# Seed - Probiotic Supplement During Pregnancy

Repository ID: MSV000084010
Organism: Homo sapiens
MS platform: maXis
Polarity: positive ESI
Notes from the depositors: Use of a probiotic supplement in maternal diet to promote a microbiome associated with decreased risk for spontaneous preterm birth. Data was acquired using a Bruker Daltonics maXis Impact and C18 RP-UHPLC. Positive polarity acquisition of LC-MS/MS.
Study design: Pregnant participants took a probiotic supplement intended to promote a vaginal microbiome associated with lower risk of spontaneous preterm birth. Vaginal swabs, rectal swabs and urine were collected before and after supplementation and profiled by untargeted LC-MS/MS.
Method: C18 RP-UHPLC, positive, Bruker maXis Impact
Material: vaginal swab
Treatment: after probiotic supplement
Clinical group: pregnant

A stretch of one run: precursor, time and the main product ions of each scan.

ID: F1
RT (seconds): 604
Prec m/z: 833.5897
MZ                 relative abundance
795.5434           0.41
738.5121           0.23
737.5020           0.58
680.4656           0.24
679.4603           0.68
622.4233           0.23
621.4174           0.63
564.3788           0.22
563.3777           0.62
505.3378           0.74
447.2926           1.00
445.2774           0.23
389.2509           0.69
331.2101           0.33
233.1775           0.24
186.1245           0.45
175.1339           0.50
157.1209           0.36
157.1050           0.40
117.0916           0.66
115.0756           0.30
81.0329            0.25
//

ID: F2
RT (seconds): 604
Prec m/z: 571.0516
MZ                 relative abundance
571.0519           1.00
445.2874           0.01
389.2520           0.02
262.1335           0.01
203.0931           0.02
191.0219           0.02
189.0073           0.02
161.0112           0.02
117.9608           0.01
//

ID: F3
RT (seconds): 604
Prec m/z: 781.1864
MZ                 relative abundance
781.1863           1.00
725.8298           0.03
505.1033           0.02
431.0901           0.03
429.0808           0.02
360.0289           0.02
358.0709           0.03
357.0656           0.08
356.0736           0.05
355.0731           0.05
342.0192           0.02
341.0199           0.02
299.0608           0.02
285.0080           0.03
283.0519           0.02
282.0550           0.03
281.0497           0.02
268.9984           0.03
266.9940           0.02
223.0657           0.03
184.8902           0.01
149.0466           0.02
//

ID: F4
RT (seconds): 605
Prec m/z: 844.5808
MZ                 relative abundance
844.5815           1.00
842.2503           0.01
841.9135           0.01
//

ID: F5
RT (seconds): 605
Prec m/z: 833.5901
MZ                 relative abundance
795.5433           0.47
737.5010           0.73
680.4627           0.31
679.4606           0.81
621.4183           0.83
619.4023           0.27
563.3760           0.91
506.3387           0.32
505.3348           0.86
448.2962           0.34
447.2939           1.00
389.2531           0.97
331.2101           0.32
313.1992           0.29
233.1760           0.40
186.1243           0.51
175.1332           0.75
157.1221           0.45
157.1032           0.56
117.0916           0.87
115.0765           0.35
99.0811            0.29
//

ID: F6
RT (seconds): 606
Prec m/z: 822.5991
MZ                 relative abundance
425.3101           0.08
368.2783           0.07
367.2714           0.13
291.2159           0.06
233.1759           0.52
231.1590           0.08
215.1674           0.07
195.1518           0.14
176.1365           0.12
175.1344           1.00
173.1180           0.11
166.1288           0.20
159.1385           0.10
158.1255           0.13
157.1232           0.41
137.1071           0.24
117.0924           0.89
115.0761           0.48
108.0870           0.97
101.0964           0.13
99.0818            0.20
87.0456            0.43
//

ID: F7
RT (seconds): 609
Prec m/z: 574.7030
MZ                 relative abundance
572.3948           0.11
572.0573           0.13
571.7207           0.45
571.3874           1.00
571.0499           0.19
563.3661           0.05
539.2813           0.07
365.1510           0.08
338.1142           0.06
307.1068           0.05
289.0916           0.05
250.8645           0.05
249.0622           0.06
247.0472           0.09
203.0931           0.08
191.0253           0.12
189.0053           0.05
174.0725           0.11
//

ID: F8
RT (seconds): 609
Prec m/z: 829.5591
MZ                 relative abundance
829.5566           1.00
795.5444           0.14
737.4987           0.19
679.4586           0.30
677.4431           0.09
622.4208           0.10
621.4170           0.24
563.3787           0.26
505.3380           0.32
503.3197           0.08
448.2941           0.11
447.2952           0.30
389.2523           0.26
331.2088           0.09
313.2011           0.09
233.1743           0.14
186.1260           0.12
175.1343           0.26
157.1246           0.11
157.1034           0.10
117.0915           0.27
99.0811            0.09
//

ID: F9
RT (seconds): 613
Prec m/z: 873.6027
MZ                 relative abundance
873.6011           1.00
871.5977           0.02
190.9011           0.02
117.9595           0.02
//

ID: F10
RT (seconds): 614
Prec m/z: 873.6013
MZ                 relative abundance
873.6016           1.00
190.9041           0.01
175.1327           0.01
//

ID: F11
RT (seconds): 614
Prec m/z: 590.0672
MZ                 relative abundance
590.0646           1.00
505.3286           0.02
365.1395           0.02
80.9481            0.02
//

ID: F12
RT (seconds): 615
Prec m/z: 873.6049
MZ                 relative abundance
873.6018           1.00
872.0947           0.01
871.5887           0.01
679.4612           0.01
505.3345           0.01
190.8983           0.01
//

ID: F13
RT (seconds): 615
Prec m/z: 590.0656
MZ                 relative abundance
590.0639           1.00
447.2979           0.01
203.0930           0.02
//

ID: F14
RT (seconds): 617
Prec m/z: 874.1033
MZ                 relative abundance
874.1039           1.00
872.5947           0.11
//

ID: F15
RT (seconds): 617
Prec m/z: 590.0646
MZ                 relative abundance
590.0656           1.00
563.3764           0.01
505.3362           0.01
380.2439           0.01
365.1414           0.01
307.0988           0.01
261.1339           0.01
249.0634           0.01
247.0489           0.01
232.1178           0.01
191.0191           0.01
177.1246           0.01
175.0733           0.01
174.0712           0.01
//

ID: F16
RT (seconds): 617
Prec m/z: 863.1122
MZ                 relative abundance
853.5836           0.24
795.5396           0.47
738.5068           0.29
737.5018           0.56
680.4685           0.26
679.4617           0.61
622.4222           0.26
621.4178           0.80
563.3782           0.67
506.3396           0.37
505.3361           1.00
503.3233           0.23
447.2940           0.80
445.2774           0.23
389.2530           0.69
233.1758           0.36
186.1246           0.41
175.1335           0.77
157.1230           0.41
157.1048           0.43
117.0924           0.66
115.0764           0.39
//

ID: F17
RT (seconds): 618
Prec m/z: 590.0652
MZ                 relative abundance
590.0644           1.00
587.5352           0.01
563.3785           0.01
559.0226           0.01
539.2755           0.01
481.2323           0.01
447.2903           0.01
337.1090           0.01
313.1986           0.01
307.1105           0.01
305.0853           0.01
251.0643           0.01
249.0648           0.01
247.0491           0.01
233.1140           0.01
232.1198           0.01
203.0950           0.01
189.0065           0.01
175.1341           0.01
175.0699           0.01
174.0737           0.01
117.9609           0.01
//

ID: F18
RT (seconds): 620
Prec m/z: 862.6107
MZ                 relative abundance
859.5820           0.44
859.0832           0.51
853.5845           0.31
795.5438           0.50
737.5023           0.64
680.4658           0.31
679.4615           0.76
621.4194           0.81
563.3763           0.87
505.3360           0.76
448.2988           0.28
447.2933           1.00
389.2513           0.90
331.2097           0.26
233.1773           0.33
186.1251           0.45
175.1340           0.80
157.1225           0.47
157.1037           0.35
117.0916           0.82
115.0767           0.38
99.0816            0.27
//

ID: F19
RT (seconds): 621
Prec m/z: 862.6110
MZ                 relative abundance
860.0826           0.23
859.5824           0.38
859.0814           0.57
853.5838           0.30
795.5428           0.43
738.5093           0.27
737.5039           0.62
679.4633           0.63
621.4182           0.64
563.3785           0.72
505.3376           0.77
447.2958           1.00
389.2519           0.59
313.1990           0.28
233.1762           0.34
186.1248           0.44
175.1333           0.53
157.1223           0.35
157.1034           0.41
117.0921           0.91
115.0763           0.28
99.0812            0.24
//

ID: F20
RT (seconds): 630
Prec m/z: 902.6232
MZ                 relative abundance
902.6234           1.00
737.5114           0.01
563.3989           0.01
447.2825           0.01
389.2579           0.01
99.0795            0.01
//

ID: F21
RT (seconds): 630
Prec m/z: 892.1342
MZ                 relative abundance
888.5984           0.26
853.5932           0.54
795.5445           0.69
737.5032           0.56
679.4588           0.49
622.4213           0.26
621.4151           0.48
619.4044           0.22
563.3757           0.62
505.3371           1.00
447.2908           0.58
445.2833           0.22
389.2514           0.73
313.1995           0.26
233.1779           0.37
215.1458           0.22
186.1238           0.63
175.1331           0.79
157.1231           0.25
117.0926           0.77
115.0764           0.35
99.0818            0.35
//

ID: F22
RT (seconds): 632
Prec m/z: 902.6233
MZ                 relative abundance
902.6226           1.00
679.4575           0.01
447.2997           0.01
//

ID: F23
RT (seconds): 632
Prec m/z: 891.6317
MZ                 relative abundance
888.6025           0.58
888.0992           0.66
853.5781           0.38
795.5408           0.70
738.4990           0.36
737.5058           0.62
679.4586           0.73
622.4224           0.31
621.4166           1.00
563.3784           0.77
505.3348           0.95
447.2948           0.92
445.2805           0.30
389.2505           0.94
355.0711           0.33
233.1765           0.40
186.1241           0.75
175.1326           0.78
157.1211           0.56
157.1042           0.56
117.0916           0.92
115.0751           0.30
//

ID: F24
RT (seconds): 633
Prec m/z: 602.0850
MZ                 relative abundance
525.3542           0.29
505.3351           0.42
496.8301           0.30
496.3325           0.63
467.8082           0.35
467.3091           0.65
447.2938           0.75
438.7918           0.40
438.2862           0.68
429.2825           0.28
409.7701           0.35
409.2676           0.96
389.2513           0.94
380.7497           0.30
380.2464           1.00
371.2387           0.32
351.2278           0.45
342.2192           0.28
175.1348           0.33
157.1048           0.26
117.0921           0.53
81.0323            0.36
//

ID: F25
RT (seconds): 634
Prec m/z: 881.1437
MZ                 relative abundance
425.3157           0.10
407.3013           0.08
368.2680           0.07
367.2690           0.12
309.2273           0.08
291.2196           0.16
251.1859           0.08
233.1763           0.37
195.1509           0.10
176.1362           0.08
175.1336           0.97
166.1291           0.23
157.1232           0.42
137.1073           0.32
133.0874           0.09
118.0956           0.13
117.0921           1.00
115.0770           0.50
108.0864           0.67
101.0975           0.11
99.0819            0.20
87.0458            0.18
//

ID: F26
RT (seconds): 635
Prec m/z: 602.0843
MZ                 relative abundance
554.3708           0.33
525.3508           0.25
505.3395           0.57
503.3185           0.27
496.3298           0.35
468.3133           0.25
467.8096           0.37
467.3094           0.83
447.2958           1.00
438.7921           0.54
438.2885           0.95
409.7674           0.26
409.2679           0.93
389.2508           0.94
380.2480           0.74
371.2451           0.29
351.2241           0.31
331.2090           0.37
313.1973           0.48
186.1251           0.32
175.1330           0.43
117.0919           0.61
//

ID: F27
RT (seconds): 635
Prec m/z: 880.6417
MZ                 relative abundance
483.3524           0.05
425.3108           0.16
367.2701           0.16
309.2285           0.18
291.2166           0.09
234.1765           0.07
233.1750           0.29
224.1684           0.05
204.1572           0.10
190.9018           0.05
175.1337           0.97
166.1290           0.14
159.1385           0.10
157.1229           0.24
137.1071           0.28
117.0919           1.00
115.0757           0.38
108.0864           0.83
101.0960           0.05
99.0814            0.13
97.0662            0.06
87.0459            0.19
//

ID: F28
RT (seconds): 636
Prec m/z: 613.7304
MZ                 relative abundance
611.4123           0.04
611.3489           0.09
611.0820           0.19
610.7495           0.51
610.4150           1.00
610.3401           0.12
610.0805           0.43
609.7480           0.15
597.3132           0.04
563.3774           0.11
505.3408           0.10
481.2334           0.05
447.2927           0.04
423.1893           0.08
365.1469           0.06
307.1055           0.09
305.0911           0.06
247.0480           0.05
204.0974           0.05
191.0231           0.09
175.0693           0.06
174.0719           0.08
//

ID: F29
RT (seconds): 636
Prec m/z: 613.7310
MZ                 relative abundance
611.3395           0.06
611.0839           0.09
610.7499           0.53
610.4142           1.00
610.3453           0.07
610.0800           0.43
609.7446           0.06
597.3114           0.05
563.3696           0.07
541.2715           0.05
505.3375           0.05
447.2877           0.08
365.1466           0.07
355.0744           0.08
331.2045           0.06
307.1026           0.08
249.0640           0.09
247.0478           0.09
193.0187           0.05
175.0689           0.05
174.0718           0.08
115.9647           0.06
//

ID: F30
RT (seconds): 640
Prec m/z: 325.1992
MZ                 relative abundance
261.8965           0.23
245.8798           0.18
244.8835           0.08
243.8855           0.47
238.8829           0.11
235.8979           0.12
233.9001           0.43
232.8627           0.12
231.8707           0.09
230.8667           0.45
228.8967           0.08
220.8693           0.29
217.8853           0.11
216.8911           0.13
215.8904           1.00
210.8856           0.15
202.8689           0.19
192.8733           0.11
126.9684           0.10
117.9602           0.09
116.9731           0.11
115.9661           0.24
//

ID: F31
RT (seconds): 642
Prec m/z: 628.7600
MZ                 relative abundance
628.7581           1.00
626.2972           0.02
625.0389           0.03
365.1469           0.02
356.0688           0.02
355.0741           0.04
250.8613           0.02
225.0447           0.02
117.9598           0.03
//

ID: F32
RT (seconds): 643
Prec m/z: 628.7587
MZ                 relative abundance
628.7585           1.00
481.2278           0.01
447.2961           0.02
355.0636           0.02
267.0042           0.01
233.1161           0.02
232.1109           0.02
117.9627           0.02
//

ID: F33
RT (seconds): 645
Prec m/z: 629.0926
MZ                 relative abundance
629.0936           1.00
621.4215           0.01
563.3732           0.01
505.3293           0.01
447.2874           0.01
438.2698           0.01
390.2524           0.01
380.2483           0.01
355.0727           0.01
307.1027           0.01
305.0929           0.01
282.0562           0.01
281.0509           0.01
249.0642           0.01
223.0699           0.01
204.0907           0.01
191.0250           0.01
175.0889           0.01
174.0703           0.01
117.9604           0.01
115.9641           0.01
//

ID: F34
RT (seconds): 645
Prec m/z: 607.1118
MZ                 relative abundance
605.4244           0.27
417.2432           0.16
309.2302           0.16
233.1716           0.34
203.0884           0.21
175.1343           0.26
173.1163           0.18
157.1216           0.25
137.1051           0.17
119.9564           0.19
117.9589           0.22
117.0941           1.00
115.9654           0.17
115.0769           0.30
99.0821            0.35
97.0663            0.32
//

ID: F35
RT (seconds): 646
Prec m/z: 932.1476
MZ                 relative abundance
932.1448           1.00
930.6371           0.09
737.5102           0.01
679.4694           0.01
389.2487           0.01
//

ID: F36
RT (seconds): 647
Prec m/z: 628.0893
MZ                 relative abundance
628.0838           1.00
625.0372           0.41
624.0251           0.09
622.4150           0.09
621.4140           0.10
563.3816           0.14
505.3293           0.12
447.2944           0.14
438.7906           0.09
438.2922           0.10
389.2565           0.09
380.2510           0.10
262.1316           0.09
249.0688           0.11
247.0459           0.12
232.1156           0.15
204.0904           0.09
203.0928           0.18
175.1353           0.09
174.0724           0.12
155.0778           0.15
117.0927           0.11
//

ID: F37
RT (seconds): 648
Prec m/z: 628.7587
MZ                 relative abundance
628.7591           1.00
621.4208           0.01
563.3810           0.01
539.2747           0.01
505.3317           0.01
447.2943           0.01
389.2486           0.01
307.1037           0.01
290.1555           0.01
249.0637           0.01
247.0500           0.01
232.1142           0.01
203.0923           0.01
189.0063           0.01
175.0680           0.01
174.0725           0.01
117.0915           0.01
99.0822            0.01
//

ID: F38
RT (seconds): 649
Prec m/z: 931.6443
MZ                 relative abundance
931.6429           1.00
853.5833           0.01
795.5438           0.01
737.5006           0.01
679.4528           0.01
621.4234           0.01
563.3789           0.01
505.3356           0.01
447.2898           0.01
117.0916           0.01
//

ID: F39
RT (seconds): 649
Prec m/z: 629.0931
MZ                 relative abundance
629.0928           1.00
622.4185           0.01
621.4209           0.01
563.3767           0.01
505.3403           0.01
409.2668           0.01
389.2551           0.01
355.0675           0.01
307.1059           0.01
261.1329           0.01
251.0644           0.01
249.0670           0.01
247.0473           0.01
232.1124           0.01
204.0892           0.01
203.0936           0.01
175.1330           0.01
174.0723           0.01
155.0806           0.01
//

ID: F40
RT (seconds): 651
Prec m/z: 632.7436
MZ                 relative abundance
630.7592           0.02
630.4275           0.05
630.0977           0.18
629.7609           0.51
629.4287           1.00
629.0942           0.38
628.7528           0.03
621.4193           0.03
505.3336           0.03
249.0636           0.02
//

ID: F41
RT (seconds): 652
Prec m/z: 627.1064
MZ                 relative abundance
625.3123           0.03
625.0372           0.17
624.0330           1.00
623.0267           0.07
621.4186           0.03
563.3884           0.04
542.0115           0.06
541.0087           0.04
505.3308           0.03
478.0003           0.03
447.2912           0.03
415.9770           0.03
389.2485           0.05
355.0710           0.03
290.9371           0.03
261.1405           0.04
249.0674           0.03
232.1144           0.05
203.0942           0.05
175.1329           0.04
174.0735           0.03
155.0776           0.04
//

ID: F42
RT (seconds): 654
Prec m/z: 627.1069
MZ                 relative abundance
625.0385           0.16
624.0349           1.00
623.0333           0.05
622.0240           0.03
621.4116           0.02
563.3778           0.03
560.0219           0.05
542.0110           0.09
505.3344           0.03
477.9904           0.04
438.2916           0.02
331.9545           0.02
299.1604           0.03
299.0684           0.03
249.0630           0.04
233.1122           0.02
232.1153           0.03
203.0914           0.03
174.0741           0.06
155.0791           0.04
117.0909           0.03
115.9647           0.03
//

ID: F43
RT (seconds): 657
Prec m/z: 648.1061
MZ                 relative abundance
648.1057           1.00
467.3025           0.02
337.1046           0.14
261.1379           0.02
//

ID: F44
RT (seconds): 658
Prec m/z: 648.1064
MZ                 relative abundance
648.1049           1.00
621.4115           0.01
447.2930           0.01
409.2699           0.01
380.2518           0.01
337.1088           0.05
307.1145           0.01
247.0443           0.02
174.0720           0.02
108.0860           0.01
//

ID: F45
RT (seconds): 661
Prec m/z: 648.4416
MZ                 relative abundance
648.4415           1.00
621.4163           0.01
563.3786           0.01
467.3125           0.01
438.2921           0.01
389.2536           0.01
337.1058           0.03
203.0942           0.01
191.0207           0.01
174.0714           0.01
117.9616           0.01
117.0919           0.01
115.9650           0.01
//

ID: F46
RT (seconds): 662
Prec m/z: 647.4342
MZ                 relative abundance
647.4373           1.00
645.4814           0.04
643.2502           0.04
563.3752           0.07
539.2764           0.05
505.3376           0.06
467.8081           0.05
467.3085           0.05
447.2939           0.12
409.7746           0.06
389.2538           0.06
365.1542           0.05
351.7334           0.05
351.2223           0.07
338.1057           0.05
337.1071           0.16
329.2047           0.04
261.1380           0.05
232.1173           0.06
203.0949           0.13
117.9611           0.07
117.0923           0.04
//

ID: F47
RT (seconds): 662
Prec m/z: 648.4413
MZ                 relative abundance
648.4409           1.00
621.4125           0.01
467.8111           0.01
447.2945           0.01
409.2697           0.01
337.1053           0.01
//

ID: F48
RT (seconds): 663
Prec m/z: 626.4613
MZ                 relative abundance
624.0342           0.28
623.0325           1.00
559.0211           0.04
542.0096           0.02
541.0103           0.11
540.0062           0.02
478.9913           0.02
456.9948           0.02
416.9753           0.02
394.9743           0.02
117.0919           0.03
//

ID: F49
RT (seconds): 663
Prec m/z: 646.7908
MZ                 relative abundance
563.3785           0.56
505.3341           0.56
467.8156           0.33
467.3091           1.00
448.2986           0.37
447.2891           0.71
438.2920           0.61
409.7703           0.39
409.2679           0.43
390.2577           0.44
389.2539           0.78
380.2500           0.41
371.2492           0.39
337.1038           0.95
331.2062           0.36
307.1117           0.33
247.0456           0.47
204.0923           0.47
175.1364           0.52
117.0917           0.33
115.9652           0.38
115.0780           0.34
//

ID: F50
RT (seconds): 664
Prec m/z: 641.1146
MZ                 relative abundance
563.3773           0.33
525.8502           0.31
525.3512           0.40
505.3357           0.46
496.8318           0.37
496.3274           0.69
467.8097           0.43
467.3091           0.86
447.2950           0.79
438.7887           0.44
438.2874           0.97
409.7699           0.35
409.2697           1.00
389.2548           0.58
380.7472           0.29
380.2464           0.81
371.2404           0.40
351.2244           0.41
313.1992           0.42
186.1246           0.29
175.1354           0.40
117.0920           0.52
//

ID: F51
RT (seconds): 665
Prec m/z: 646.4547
MZ                 relative abundance
621.4196           1.00
563.3739           0.88
554.3716           0.35
505.3342           0.47
496.3325           0.51
467.8120           0.64
467.3089           0.55
447.2963           0.54
438.7948           0.37
438.2887           0.61
409.2733           0.50
390.2555           0.45
389.2505           0.45
380.2427           0.54
331.2151           0.37
233.1745           0.34
203.0925           0.40
186.1253           0.58
173.0692           0.37
160.9819           0.34
117.9622           0.34
117.0938           0.58
//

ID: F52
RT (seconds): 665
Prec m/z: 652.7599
MZ                 relative abundance
652.7660           0.13
650.1118           0.09
649.7801           0.47
649.4423           1.00
649.1121           0.92
648.7796           0.26
648.4461           0.08
621.4208           0.10
563.3761           0.07
505.3364           0.09
481.2386           0.05
423.1886           0.08
365.1477           0.05
338.1110           0.08
337.1070           0.18
307.1011           0.04
262.1331           0.06
249.0624           0.11
203.0914           0.08
191.0204           0.04
189.0061           0.05
174.0707           0.08
//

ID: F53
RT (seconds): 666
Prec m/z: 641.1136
MZ                 relative abundance
563.3751           0.25
525.3514           0.56
505.3357           0.40
496.8315           0.37
496.3311           0.58
467.8083           0.54
467.3113           0.96
447.2946           1.00
438.7888           0.50
438.2881           0.98
409.7682           0.47
409.2683           0.93
389.2524           0.75
380.7480           0.28
380.2460           0.67
371.2393           0.25
351.2253           0.33
331.2091           0.38
313.2022           0.27
186.1256           0.25
175.1337           0.24
117.0918           0.56
//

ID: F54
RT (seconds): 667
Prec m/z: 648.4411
MZ                 relative abundance
648.4404           1.00
563.3754           0.01
//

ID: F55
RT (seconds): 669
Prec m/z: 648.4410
MZ                 relative abundance
648.4405           1.00
337.1023           0.01
//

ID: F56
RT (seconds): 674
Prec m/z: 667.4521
MZ                 relative abundance
667.4530           1.00
665.9418           0.01
648.7723           0.01
648.4390           0.03
648.1088           0.02
648.0485           0.01
505.3323           0.01
467.3098           0.01
313.2024           0.01
//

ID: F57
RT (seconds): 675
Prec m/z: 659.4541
MZ                 relative abundance
657.7742           0.75
657.4374           1.00
642.4439           0.14
603.4034           0.09
525.8599           0.14
524.8431           0.11
505.3361           0.12
496.3306           0.12
467.8106           0.12
467.3100           0.12
447.2979           0.15
445.2796           0.12
438.7929           0.12
438.2888           0.21
409.2639           0.15
408.2586           0.13
389.2448           0.11
380.2480           0.12
371.2407           0.12
322.2068           0.10
117.0923           0.12
115.0781           0.13
//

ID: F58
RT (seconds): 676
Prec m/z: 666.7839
MZ                 relative abundance
666.7812           1.00
664.4202           0.02
663.4533           0.02
648.7748           0.04
648.4442           0.04
648.1069           0.03
603.4019           0.01
583.3879           0.02
563.3803           0.02
505.3362           0.02
496.3259           0.02
467.3109           0.03
447.2978           0.02
409.2726           0.02
//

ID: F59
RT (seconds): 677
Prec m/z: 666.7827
MZ                 relative abundance
666.7808           1.00
665.0913           0.02
664.4777           0.03
663.4700           0.03
648.7847           0.03
621.4181           0.03
467.8047           0.02
447.2943           0.04
438.2889           0.03
409.7628           0.02
409.2598           0.03
117.0926           0.04
107.9707           0.02
//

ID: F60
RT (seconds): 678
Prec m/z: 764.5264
MZ                 relative abundance
764.5241           1.00
667.7884           0.04
667.4408           0.02
371.2334           0.02
366.1422           0.02
//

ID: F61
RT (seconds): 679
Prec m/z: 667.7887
MZ                 relative abundance
668.1229           0.59
667.7883           1.00
667.6331           0.01
667.4534           0.87
667.1171           0.08
666.7795           0.08
//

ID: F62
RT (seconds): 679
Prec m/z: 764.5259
MZ                 relative abundance
764.5270           1.00
668.1199           0.03
667.7865           0.05
525.3506           0.02
129.9892           0.02
//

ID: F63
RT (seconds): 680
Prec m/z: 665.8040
MZ                 relative abundance
662.8630           0.61
662.2443           0.59
662.0967           0.66
621.4208           0.82
505.3323           0.87
496.8346           0.76
467.8171           0.53
447.2913           0.49
438.7884           0.50
438.2923           0.51
409.2702           0.82
389.2526           1.00
380.2468           0.72
351.2303           0.83
313.1990           0.50
117.0927           0.77
//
